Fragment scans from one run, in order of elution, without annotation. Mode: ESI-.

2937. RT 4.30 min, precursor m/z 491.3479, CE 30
strong (>30%): 203.0152 289.8734 344.1546 419.3027

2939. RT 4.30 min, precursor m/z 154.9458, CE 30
strong (>30%): 154.9458
weak (<5%): 72.9913

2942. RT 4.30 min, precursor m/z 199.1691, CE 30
strong (>30%): 199.1689
weak (<5%): 100.9012 163.1607

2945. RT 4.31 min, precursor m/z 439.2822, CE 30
strong (>30%): 83.0486 201.1845
medium (5-30%): 90.0087 124.9569

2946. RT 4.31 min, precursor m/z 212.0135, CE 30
strong (>30%): 92.0489 140.9998 146.0958 148.1115
medium (5-30%): 134.0263 136.0420 156.0109

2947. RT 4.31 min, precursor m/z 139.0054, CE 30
strong (>30%): 96.9585
medium (5-30%): 139.0054
weak (<5%): 93.8929 133.8495

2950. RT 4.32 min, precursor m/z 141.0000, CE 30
strong (>30%): 78.4539 92.6237

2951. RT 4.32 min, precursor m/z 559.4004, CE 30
strong (>30%): 199.1686
medium (5-30%): 110.0801 117.0351 191.0801 201.2147 219.8585 317.2066 551.3850

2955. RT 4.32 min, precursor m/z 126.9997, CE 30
strong (>30%): 80.7370 98.1148 106.4733

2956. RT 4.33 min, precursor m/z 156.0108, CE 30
strong (>30%): 92.0489 156.0109
weak (<5%): 78.9718 79.9795

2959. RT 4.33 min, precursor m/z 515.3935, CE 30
strong (>30%): 70.2552 73.6939 86.2675 147.5422 148.3246 175.8975 203.3826 228.2049

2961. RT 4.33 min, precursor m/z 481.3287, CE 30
strong (>30%): 123.8642 201.1907 391.2325 414.6925 415.9893
medium (5-30%): 117.0733 150.1490 261.0294 309.7709

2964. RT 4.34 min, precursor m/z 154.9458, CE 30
strong (>30%): 154.9457
weak (<5%): 72.9914

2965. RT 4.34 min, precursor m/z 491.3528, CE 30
strong (>30%): 134.9762 278.1233 304.2098 350.8066 387.2708 391.2316

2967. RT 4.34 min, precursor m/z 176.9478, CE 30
strong (>30%): 156.9415
medium (5-30%): 94.9790 158.9373 176.9481

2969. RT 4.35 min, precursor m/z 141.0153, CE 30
strong (>30%): 99.8564 123.5235

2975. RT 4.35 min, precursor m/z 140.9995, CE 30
strong (>30%): 97.9096 114.6714 128.6746 137.9268

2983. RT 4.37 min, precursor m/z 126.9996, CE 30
strong (>30%): 76.6215 119.4917

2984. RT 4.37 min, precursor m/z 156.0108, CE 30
strong (>30%): 92.0490 156.0109
weak (<5%): 78.9719 79.9797

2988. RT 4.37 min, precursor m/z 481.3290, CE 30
strong (>30%): 73.7516 203.0256 279.7184 391.2324

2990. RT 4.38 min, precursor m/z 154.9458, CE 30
strong (>30%): 154.9457
weak (<5%): 72.9914 73.9882 127.9947

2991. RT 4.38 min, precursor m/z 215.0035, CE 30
strong (>30%): 154.9458
medium (5-30%): 147.0990 149.1149 172.9569 196.9932
weak (<5%): 143.9990

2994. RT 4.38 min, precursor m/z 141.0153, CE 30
strong (>30%): 81.4406 86.1791 105.6723 141.0189

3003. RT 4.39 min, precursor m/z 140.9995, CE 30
strong (>30%): 74.0332 77.9892 80.0478 96.0931 103.8599 103.9794 113.8432 113.9959 136.0312 137.9350

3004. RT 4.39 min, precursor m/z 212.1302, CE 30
strong (>30%): 92.0489 140.9999 146.0958 148.1115
medium (5-30%): 136.0421 156.0107 212.1337

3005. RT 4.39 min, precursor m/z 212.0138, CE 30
strong (>30%): 140.9999 146.0958 148.1115
medium (5-30%): 92.0489 136.0419 156.0106 212.0102

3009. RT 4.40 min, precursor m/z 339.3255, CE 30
strong (>30%): 339.3254
weak (<5%): 256.9032

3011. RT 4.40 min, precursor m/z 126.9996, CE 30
strong (>30%): 77.9974 86.0645 108.8921 119.8845

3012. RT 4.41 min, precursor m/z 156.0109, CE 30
strong (>30%): 92.0490 156.0108
weak (<5%): 79.9795

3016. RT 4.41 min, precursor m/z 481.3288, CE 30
strong (>30%): 70.9543 111.0542 125.0530 133.9515 201.1726 391.2340 392.8795 401.2275

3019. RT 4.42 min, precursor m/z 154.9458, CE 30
strong (>30%): 154.9457
weak (<5%): 72.9913 113.9833 131.9195 150.9924

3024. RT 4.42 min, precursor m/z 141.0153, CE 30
strong (>30%): 106.0286 107.4293 135.3122

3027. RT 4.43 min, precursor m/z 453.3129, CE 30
strong (>30%): 76.0132 102.0428 197.9238 203.0118 303.2582

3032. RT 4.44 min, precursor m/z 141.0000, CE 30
strong (>30%): 73.0069 96.6613 121.6124

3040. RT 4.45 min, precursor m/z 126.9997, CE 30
strong (>30%): 126.9037

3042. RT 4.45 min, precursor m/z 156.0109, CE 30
strong (>30%): 92.0490 156.0109
weak (<5%): 78.9716

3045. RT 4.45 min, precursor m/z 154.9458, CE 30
strong (>30%): 154.9458
weak (<5%): 72.9915 145.0308

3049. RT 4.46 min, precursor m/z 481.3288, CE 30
strong (>30%): 100.9603 232.2679 263.2727 306.3197 306.9916 340.3259 397.4478 478.3550

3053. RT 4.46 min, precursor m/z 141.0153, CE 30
strong (>30%): 76.9781 83.5543 100.9284

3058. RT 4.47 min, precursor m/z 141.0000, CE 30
strong (>30%): 94.5400 111.5451

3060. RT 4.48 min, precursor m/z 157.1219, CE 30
strong (>30%): 113.9246 157.1220
medium (5-30%): 75.0074 93.0524 98.9378
weak (<5%): 114.9321 139.0750

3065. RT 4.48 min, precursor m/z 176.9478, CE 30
strong (>30%): 156.9415
medium (5-30%): 94.9790 158.9367 176.9482

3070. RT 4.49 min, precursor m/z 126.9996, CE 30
strong (>30%): 90.5920 90.8026

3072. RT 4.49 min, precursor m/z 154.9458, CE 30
strong (>30%): 154.9458
weak (<5%): 72.9914

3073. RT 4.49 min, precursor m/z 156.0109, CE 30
strong (>30%): 92.0490 156.0110
weak (<5%): 78.9721 79.9797

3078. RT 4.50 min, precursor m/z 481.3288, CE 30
strong (>30%): 201.1777 391.2339
medium (5-30%): 79.0196 82.1025 136.1143 139.9069 142.9305 302.1104 304.2089 331.0331

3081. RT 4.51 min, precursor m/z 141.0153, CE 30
strong (>30%): 92.5817 93.5267 119.3057

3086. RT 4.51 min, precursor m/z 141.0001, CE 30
strong (>30%): 76.9410 82.4180 110.5180

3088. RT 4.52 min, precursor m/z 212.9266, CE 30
strong (>30%): 147.0994 149.1150
medium (5-30%): 92.0490 93.0522 136.0420 137.0452 141.0001 142.0031 148.1119 156.0108 157.0143

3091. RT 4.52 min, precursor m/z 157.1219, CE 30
strong (>30%): 113.9246 157.1218
medium (5-30%): 98.9377
weak (<5%): 70.0127 75.0072 93.0522 96.9748 154.1587

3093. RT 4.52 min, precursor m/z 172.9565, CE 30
strong (>30%): 154.9457
medium (5-30%): 172.9564

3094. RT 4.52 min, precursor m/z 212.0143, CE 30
strong (>30%): 92.0489 140.9996 146.0958 148.1115
medium (5-30%): 134.0263 136.0420 156.0107

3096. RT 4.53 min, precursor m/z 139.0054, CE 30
strong (>30%): 96.9586 139.0054
medium (5-30%): 84.7618

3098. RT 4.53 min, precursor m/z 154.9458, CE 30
strong (>30%): 154.9458
weak (<5%): 72.9914 120.1336

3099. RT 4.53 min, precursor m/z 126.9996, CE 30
strong (>30%): 78.1390 86.7160

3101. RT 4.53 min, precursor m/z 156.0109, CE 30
strong (>30%): 92.0490 156.0109
weak (<5%): 79.9794

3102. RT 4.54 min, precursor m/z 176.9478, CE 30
strong (>30%): 156.9414
medium (5-30%): 94.9788 158.9380 176.9481

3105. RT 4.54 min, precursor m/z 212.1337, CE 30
strong (>30%): 92.0489 140.9997 146.0958 148.1116
medium (5-30%): 134.0262 136.0422 156.0111 212.1367

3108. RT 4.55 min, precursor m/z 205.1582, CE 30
strong (>30%): 205.1585
weak (<5%): 96.2837 107.5244 148.7295 183.2688 192.9425 196.7078 203.0128

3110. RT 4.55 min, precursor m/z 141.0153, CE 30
strong (>30%): 73.1026 82.6122 90.2572 96.9585 97.2172

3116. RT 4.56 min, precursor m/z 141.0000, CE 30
strong (>30%): 84.0835 136.1055

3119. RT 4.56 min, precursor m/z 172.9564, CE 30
strong (>30%): 154.9458
medium (5-30%): 172.9564

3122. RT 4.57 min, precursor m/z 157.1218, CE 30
strong (>30%): 113.9245 157.1219
medium (5-30%): 75.0070 93.0521 98.9374
weak (<5%): 72.9911 96.9741 151.8682

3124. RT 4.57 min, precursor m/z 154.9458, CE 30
strong (>30%): 154.9457
weak (<5%): 72.9914 101.9389

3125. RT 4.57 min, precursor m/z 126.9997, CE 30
strong (>30%): 92.0044 116.1096

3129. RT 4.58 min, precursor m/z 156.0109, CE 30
strong (>30%): 92.0489 156.0109
weak (<5%): 78.9716 79.9795

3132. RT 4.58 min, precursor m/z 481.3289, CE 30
strong (>30%): 73.0348 113.0606 201.1829 312.1397 391.2323

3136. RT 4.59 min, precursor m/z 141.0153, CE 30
strong (>30%): 79.2234 82.3085 91.8941 94.2134

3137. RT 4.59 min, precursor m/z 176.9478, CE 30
strong (>30%): 156.9415
medium (5-30%): 94.9791 158.9380 176.9480

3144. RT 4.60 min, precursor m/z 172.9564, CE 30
strong (>30%): 154.9458
medium (5-30%): 172.9564

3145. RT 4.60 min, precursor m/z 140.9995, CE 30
strong (>30%): 105.4637

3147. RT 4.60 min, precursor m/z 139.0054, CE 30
strong (>30%): 96.9584
medium (5-30%): 90.4577 97.2123 101.9722 139.0055

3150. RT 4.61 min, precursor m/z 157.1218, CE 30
strong (>30%): 113.9246 157.1218
medium (5-30%): 75.0072 98.9378
weak (<5%): 93.0529 96.9747 109.9590 127.0976

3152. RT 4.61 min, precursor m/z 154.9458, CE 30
strong (>30%): 154.9457
weak (<5%): 72.9915 101.9556 113.8564

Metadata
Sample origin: Homo sapiens
Instrument: Thermo Q Exactive Plus Orbitrap
Material: jejunum lumen supernatant
Time: time point 20
Method: CSH, negative mode
Sample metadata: factor: Time point 20
Title: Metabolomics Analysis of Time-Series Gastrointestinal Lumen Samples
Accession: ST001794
